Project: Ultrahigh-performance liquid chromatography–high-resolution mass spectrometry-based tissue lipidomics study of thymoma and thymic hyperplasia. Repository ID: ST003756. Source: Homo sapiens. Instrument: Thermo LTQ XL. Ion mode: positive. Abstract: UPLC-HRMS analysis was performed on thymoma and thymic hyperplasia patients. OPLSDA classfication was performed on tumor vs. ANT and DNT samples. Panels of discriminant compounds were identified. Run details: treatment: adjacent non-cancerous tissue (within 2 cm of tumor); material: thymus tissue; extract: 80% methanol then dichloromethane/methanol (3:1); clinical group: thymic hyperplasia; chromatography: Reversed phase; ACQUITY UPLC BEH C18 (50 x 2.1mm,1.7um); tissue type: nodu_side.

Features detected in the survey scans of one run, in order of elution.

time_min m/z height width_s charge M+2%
0.95 468.388 4.6e4 6 1 -
0.95 311.305 3.1e4 6 - -
0.95 999.637 3.0e4 5 - -
0.95 278.248 2.4e4 6 - -
0.95 397.378 1.7e4 5 - -
0.95 312.326 1.6e4 8 - -
0.95 353.352 9.1e3 4 - -
0.95 1017.682 8.8e3 5 - -
0.95 534.293 7.8e3 4 - -
0.95 658.507 7.7e3 6 - -
0.95 399.357 5.9e3 4 - -
0.95 311.258 5.5e3 5 - -
0.95 714.493 4.3e3 7 - -
0.97 352.320 3.6e4 7 1 -
0.97 983.606 2.3e4 6 1 -
0.97 1025.654 1.6e4 5 1 -
0.97 614.481 1.3e4 6 - -
0.97 1051.668 1.2e4 5 1 -
0.97 560.308 7.8e3 6 - -
0.97 130.590 7.3e3 6 - -
0.97 1043.701 6.6e3 4 - -
0.97 654.129 4.5e3 7 - -
0.97 600.285 4.4e3 4 - -
0.98 1009.622 7.2e4 5 1 15
0.98 957.591 5.3e4 6 1 -
0.98 1001.653 5.2e4 5 1 -
0.98 424.362 4.6e4 6 1 -
0.98 975.636 3.3e4 6 1 -
0.98 282.279 2.1e4 7 - -
0.98 570.456 1.7e4 6 - -
0.98 805.604 9.8e3 5 - -
0.98 552.303 9.2e3 5 - -
0.98 675.725 6.5e3 7 - -
0.98 124.086 5.2e3 5 - -
0.98 764.525 4.4e3 6 - -
1.00 380.336 4.0e4 5 1 -
1.00 550.270 3.3e4 7 1 -
1.00 522.335 2.3e4 6 - -
1.00 933.589 1.7e4 6 1 -
1.00 339.289 1.6e4 5 - -
1.00 120.078 1.5e4 7 - -
1.00 297.082 1.5e4 6 - -
1.00 526.428 1.4e4 7 - -
1.00 254.248 1.0e4 5 - -
1.00 518.263 8.4e3 7 - -
1.00 120.329 4.5e3 6 - -
1.01 427.356 5.7e4 4 1 -
1.01 445.366 4.4e4 6 1 -
1.01 481.323 1.8e4 7 - -
1.01 106.625 1.8e4 4 - -
1.01 482.402 1.6e4 7 - -
1.01 485.357 1.6e4 6 - -
1.01 556.337 1.3e4 7 - -
1.01 462.294 1.0e4 7 - -
1.01 501.332 9.8e3 6 - -
1.01 522.279 9.4e3 5 - -
1.01 446.419 8.4e3 5 - -
1.01 409.340 5.8e3 5 - -
1.01 564.258 5.5e3 7 - -
1.01 352.295 4.9e3 5 - -
1.01 383.326 4.2e3 5 - -
1.03 350.305 6.6e4 4 1 -
1.03 336.310 6.1e4 5 1 -
1.03 305.247 4.2e4 4 - -
1.03 480.288 3.6e4 8 - -
1.03 312.362 2.1e4 6 - -
1.03 384.346 2.1e4 24 - -
1.03 337.273 1.8e4 4 - -
1.03 985.622 1.7e4 6 1 -
1.03 328.320 1.3e4 5 - -
1.03 364.341 1.1e4 5 - -
1.03 983.563 8.7e3 6 - -
1.03 369.310 7.3e3 6 - -
1.03 128.070 3.8e3 10 - -
1.04 292.284 3.2e4 5 - -
1.04 438.377 2.4e4 6 1 -
1.04 480.339 1.4e4 4 - -
1.04 522.273 1.1e4 7 - -
1.04 275.258 8.7e3 5 - -
1.04 314.305 8.6e3 6 - -
1.04 326.377 8.6e3 4 - -
1.04 363.288 8.5e3 4 - -
1.04 480.235 6.4e3 6 - -
1.04 794.759 6.3e3 7 - -
1.04 320.315 5.6e3 7 - -
1.04 338.340 4.7e3 5 - -
1.06 255.232 1.0e4 6 - -
1.06 456.288 7.8e3 7 - -
1.06 269.247 7.0e3 9 - -
1.06 468.306 6.9e3 8 - -
1.06 470.339 3.8e3 5 - -
1.08 676.564 4.1e4 5 1 -
1.08 537.147 3.8e4 5 1 17
1.08 371.100 2.4e4 5 - -
1.08 394.351 2.1e4 7 1 -
1.08 302.245 1.2e4 6 - -
1.08 510.353 1.2e4 6 - -
1.08 601.332 8.2e3 5 - -
1.08 263.237 6.7e3 6 - -
1.08 364.214 6.0e3 6 - -
1.08 618.358 5.6e3 5 - -
1.08 583.322 4.5e3 9 - -
1.09 314.341 7.0e4 5 1 -
1.09 482.358 1.6e4 5 - -
1.09 518.366 7.5e3 4 - -
1.09 488.392 7.3e3 14 1 -
1.09 575.102 7.0e3 5 - -
1.09 726.578 5.5e3 6 - -
1.09 281.247 5.3e3 5 - -
1.11 526.312 4.9e4 7 1 -
1.11 325.321 4.2e4 7 - -
1.11 130.158 2.2e4 9 - -
1.11 438.296 2.1e4 5 1 -
1.11 350.325 1.7e4 6 - -
1.11 508.374 1.2e4 5 - -
1.11 672.522 1.2e4 6 - -
1.11 284.331 8.1e3 6 - -
1.11 143.154 7.3e3 8 - -
1.11 546.397 6.5e3 6 - -
1.11 716.549 6.4e3 7 - -
1.11 408.292 5.9e3 4 - -
1.11 256.175 5.0e3 17 - -
1.11 378.356 4.5e3 5 - -
1.13 532.338 4.4e4 7 1 -
1.13 574.408 2.9e4 5 1 -
1.13 628.497 1.3e4 6 1 -
1.13 464.311 9.9e3 6 - -
1.13 689.490 8.6e3 5 2 -
1.13 546.378 8.1e3 7 - -
1.13 711.502 7.4e3 5 2 -
1.13 274.269 6.6e3 13 - -
1.13 134.986 6.0e3 9 - -
1.13 274.267 4.9e3 23 - -
1.13 388.392 4.5e3 21 - -
1.13 478.282 4.5e3 9 - -
1.13 292.263 3.9e3 4 - -
1.13 328.295 3.7e3 8 - -
1.14 311.013 5.1e4 12 1 -
1.14 270.315 4.5e4 5 - -
1.14 145.169 4.3e4 10 - -
1.14 139.122 2.2e4 9 - -
1.14 558.353 2.0e4 8 - -
1.14 399.393 2.0e4 5 1 -
1.14 584.471 1.6e4 6 - -
1.14 184.180 1.6e4 7 - -
1.14 645.463 1.5e4 5 2 -
1.14 429.403 1.4e4 17 1 -
1.14 324.216 1.2e4 5 - -
1.14 516.424 8.9e3 8 - -
1.14 667.475 8.5e3 6 2 -
1.14 532.398 8.1e3 4 - -
1.14 127.122 5.0e3 19 - -
1.16 436.341 4.7e4 5 1 -
1.16 408.367 3.5e4 5 1 -
1.16 116.143 2.1e4 11 - -
1.16 623.449 1.7e4 4 2 -
1.16 100.111 1.5e4 11 - -
1.16 399.368 1.4e4 4 - -
1.16 540.445 1.4e4 7 1 -
1.16 702.579 1.1e4 5 - -
1.16 110.059 8.3e3 9 - -
1.18 354.311 6.5e4 6 1 -
1.18 601.437 2.0e4 5 2 -
1.18 579.424 1.7e4 5 2 -
1.18 374.362 1.7e4 7 - -
1.18 496.418 1.6e4 8 1 -
1.18 452.393 1.4e4 8 1 -
1.18 182.165 5.4e3 12 - -
1.18 372.346 3.8e3 6 - -
1.19 431.383 2.1e4 5 - -
1.19 511.518 1.6e4 4 - -
1.19 422.346 1.0e4 6 - -
1.19 506.418 5.4e3 18 - -
1.19 274.282 4.4e3 24 - -
1.21 474.357 6.0e4 4 1 -
1.21 557.412 1.1e4 5 - -
1.21 476.214 7.6e3 4 - -
1.21 728.593 6.9e3 8 1 -
1.21 273.290 6.6e3 6 - -
1.21 439.319 5.1e3 4 - -
1.23 354.336 4.9e4 5 1 -
1.23 230.248 2.2e4 8 1 -
1.23 561.532 1.1e4 8 1 -
1.23 376.292 8.6e3 8 - -
1.23 626.548 8.0e3 6 1 -
1.23 373.097 6.5e3 7 - -
1.25 710.568 2.3e4 6 1 -
1.25 298.274 1.8e4 10 - -
1.25 715.488 1.3e4 4 1 -
1.25 372.099 1.2e4 5 - -
1.25 550.385 9.6e3 11 - -
1.25 535.398 8.9e3 6 - -
1.25 431.157 8.6e3 6 - -
1.25 472.355 7.5e3 8 - -
1.25 609.590 6.6e3 4 - -
1.25 438.239 6.5e3 6 - -
1.25 651.521 6.4e3 4 - -
1.25 398.434 5.2e3 5 - -
1.25 339.336 5.0e3 9 - -
1.25 398.247 4.9e3 11 - -
1.25 319.303 4.7e3 21 - -
1.25 1001.655 4.7e3 7 - -
1.25 631.522 4.6e3 5 - -
1.25 1096.791 3.9e3 6 - -
1.25 410.244 3.9e3 5 - -
1.25 619.612 3.9e3 8 - -
1.26 623.527 3.5e4 5 1 -
1.26 665.574 2.3e4 5 1 -
1.26 366.230 2.2e4 8 1 -
1.26 458.304 2.0e4 13 1 -
1.26 996.758 1.4e4 6 1 -
1.26 647.501 1.4e4 6 - -
1.26 196.814 1.2e4 7 - -
1.26 532.226 1.1e4 7 - -
1.26 198.695 7.5e3 5 - -
1.26 502.350 7.4e3 6 - -
1.26 444.361 7.3e3 10 1 -
1.26 1031.775 7.1e3 3 - -
1.26 303.308 6.6e3 12 - -
1.26 1052.766 6.3e3 9 1 -
1.26 513.384 5.5e3 6 - -
1.26 679.516 5.4e3 6 - -
1.26 918.743 5.0e3 6 1 -
1.26 140.889 4.0e3 7 - -
1.28 322.273 1.0e4 10 - -
1.28 453.165 9.8e3 8 1 -
1.28 1008.736 8.3e3 5 - -
1.28 813.497 6.7e3 5 - -
1.28 354.299 6.6e3 5 - -
1.28 928.772 6.5e3 5 - -
1.28 116.081 5.2e3 7 - -
1.29 585.531 7.1e4 7 1 6
1.29 105.042 3.0e4 6 - -
1.29 437.191 1.7e4 7 - -
1.29 380.314 8.9e3 7 - -
1.29 983.608 6.3e3 4 - -
1.29 959.604 6.2e3 5 - -
1.29 236.167 5.6e3 8 - -
1.29 704.498 5.4e3 8 - -
1.29 785.502 4.4e3 6 - -
1.29 122.080 3.9e3 11 - -
1.31 408.307 5.1e4 5 1 -
1.31 682.517 3.0e4 7 1 -
1.31 534.353 2.1e4 8 1 -
1.31 634.535 2.0e4 5 1 -
1.31 282.285 1.9e4 11 - -
1.31 320.234 1.6e4 7 1 -
1.31 563.536 1.3e4 6 - -
1.31 196.812 1.1e4 8 - -
1.31 563.583 7.5e3 8 - -
1.31 424.280 7.5e3 6 - -
1.31 963.789 6.7e3 5 1 -
1.31 964.711 6.4e3 7 1 -
1.31 667.596 5.5e3 7 - -
1.31 897.445 4.5e3 10 - -
1.31 447.251 4.0e3 7 - -
1.33 691.527 5.2e4 5 1 -
1.33 353.265 4.6e4 5 - -
1.33 344.261 2.8e4 5 1 -
1.33 348.310 2.7e4 5 - -
1.33 685.516 2.6e4 6 1 -
1.33 707.500 2.5e4 5 1 -
1.33 686.571 1.5e4 7 1 -
1.33 386.325 1.4e4 5 - -
1.33 966.787 1.3e4 7 1 45
1.33 340.393 1.3e4 7 1 -
1.33 1198.023 1.1e4 6 1 -
1.33 690.530 1.0e4 5 - -
1.33 476.275 9.8e3 12 - -
1.33 406.327 8.7e3 8 - -
1.33 696.506 8.3e3 6 1 -
1.33 920.683 7.5e3 6 1 -
1.33 916.749 6.9e3 4 - -
1.33 988.771 6.2e3 4 - -
1.33 706.504 5.8e3 4 - -
1.33 354.254 5.5e3 6 - -
1.33 282.297 5.0e3 10 - -
1.33 370.276 4.9e3 5 - -
1.33 484.338 4.9e3 8 - -
1.33 331.283 4.7e3 7 - -
1.33 504.297 4.1e3 12 - -
1.33 313.273 4.1e3 7 - -
1.34 401.246 2.5e4 8 1 -
1.34 296.294 1.3e4 6 - -
1.34 282.287 1.2e4 10 - -
1.34 415.235 1.2e4 7 - -
1.34 294.279 1.1e4 6 - -
1.34 364.341 9.5e3 8 - -
1.34 172.133 8.2e3 125 - -
1.34 612.554 7.6e3 5 - -
1.34 353.246 6.4e3 5 - -
1.34 589.564 5.3e3 6 - -
1.36 431.383 3.1e4 7 1 -
1.36 461.303 1.2e4 8 1 -
1.36 876.658 8.9e3 6 1 -
1.36 714.601 5.9e3 5 - -
1.36 308.294 4.5e3 11 - -
1.36 546.434 3.7e3 7 - -
1.39 832.632 7.5e3 6 - -
1.39 616.174 7.4e3 13 - -
1.39 320.315 5.7e3 6 - -
1.39 582.521 4.1e3 6 - -
1.41 316.308 4.5e3 9 2 -
1.43 429.404 1.4e4 22 - -
1.43 608.538 1.0e4 8 1 -
1.43 788.606 7.0e3 7 1 -
1.45 162.112 1.3e4 18 - -
1.45 632.185 7.4e3 5 1 -
1.45 684.567 4.5e3 5 - -
1.47 111.091 6.9e4 31 - -
1.47 558.434 1.6e4 7 1 -
1.47 744.580 6.4e3 8 1 -
1.47 791.557 4.8e3 7 2 -
1.47 147.112 4.3e3 9 - -
1.49 123.055 3.9e4 232 - -
1.49 426.465 2.6e4 6 1 -
1.49 769.544 7.1e3 6 2 -
1.49 262.252 6.9e3 6 - -
1.50 747.532 9.7e3 8 2 -
1.50 700.554 8.1e3 7 1 -
1.50 138.054 7.5e3 27 - -
1.50 510.389 3.7e3 10 - -
1.52 466.328 2.6e4 7 1 -
1.54 145.169 6.0e4 97 - -
1.54 167.012 5.3e4 96 1 -
1.54 725.518 1.2e4 7 2 -
1.54 409.330 3.8e3 7 - -
1.54 378.999 3.7e3 21 - -
1.56 186.043 4.7e4 73 - -
1.56 656.528 7.9e3 7 1 -
1.56 171.991 4.0e3 23 - -
1.58 703.505 1.8e4 7 2 -
1.58 324.216 1.8e4 18 1 -
1.60 681.493 2.8e4 7 2 -
1.60 382.341 3.7e3 6 - -
1.62 560.392 6.4e3 8 1 -
1.64 111.091 6.9e4 20 - -
1.64 143.154 1.5e4 17 - -
1.64 660.483 7.1e3 8 - -
1.64 612.502 6.9e3 7 - -
1.64 384.934 6.1e3 17 - -
1.64 328.320 4.9e3 9 - -
1.66 659.480 4.0e4 7 2 -
1.66 141.113 1.1e4 18 - -
1.68 118.086 7.1e4 34 - -
1.68 710.584 2.3e4 8 1 12
1.69 486.393 5.0e4 6 1 -
1.69 637.467 4.5e4 7 2 -
1.69 568.476 5.2e3 7 - -
1.69 259.966 3.8e3 20 - -
1.71 498.392 1.1e4 6 1 -
1.71 500.464 4.0e3 7 - -
1.71 450.377 4.0e3 8 - -
1.73 615.453 4.2e4 8 2 -
1.73 125.986 1.9e4 37 - -
1.73 447.324 1.3e4 8 1 -
1.73 441.334 1.1e4 7 1 -
1.73 470.361 1.1e4 8 1 -
1.73 423.324 8.3e3 7 - -
1.73 540.424 6.5e3 9 1 -
1.73 565.565 5.9e3 7 1 -
1.73 461.189 4.0e3 10 - -
1.73 458.361 3.7e3 8 - -
1.75 387.267 5.2e3 8 - -
1.77 460.319 5.9e3 8 - -
1.77 654.603 3.7e3 8 - -
1.79 301.321 1.9e4 7 1 -
1.79 1168.847 7.2e3 10 1 -
1.79 524.450 6.0e3 7 - -
1.79 512.392 4.8e3 8 - -
1.79 329.352 4.6e3 10 - -
1.79 510.353 3.7e3 9 - -
1.81 355.367 3.2e4 11 1 -
1.81 536.369 8.9e3 7 1 -
1.81 332.292 7.6e3 5 - -
1.81 486.334 7.2e3 10 1 -
1.81 394.261 4.9e3 9 - -
1.81 308.279 3.8e3 10 - -
1.83 473.340 8.1e3 8 1 -
1.83 1124.819 7.8e3 8 1 -
1.83 591.580 5.4e3 10 1 -
1.84 571.427 3.0e4 9 2 -
1.84 413.282 4.1e3 8 - -
1.84 413.264 3.7e3 9 - -
1.86 487.204 4.2e3 8 - -
1.86 445.118 4.0e3 7 - -
1.88 550.233 1.5e4 8 1 21
1.88 1080.795 8.8e3 9 1 25
1.88 196.817 5.8e3 15 - -
1.90 549.414 3.2e4 7 2 -
1.92 484.397 7.4e3 7 1 -
1.92 456.366 4.1e3 7 - -
1.94 527.401 2.5e4 8 2 -
1.96 416.372 4.3e4 7 1 -
1.96 1036.768 9.9e3 9 1 25
1.96 336.325 4.6e3 7 - -
1.97 686.585 3.3e4 7 1 7
1.97 371.315 2.1e4 7 1 -
1.97 388.341 1.7e4 6 1 -
1.97 564.259 3.8e3 13 - -
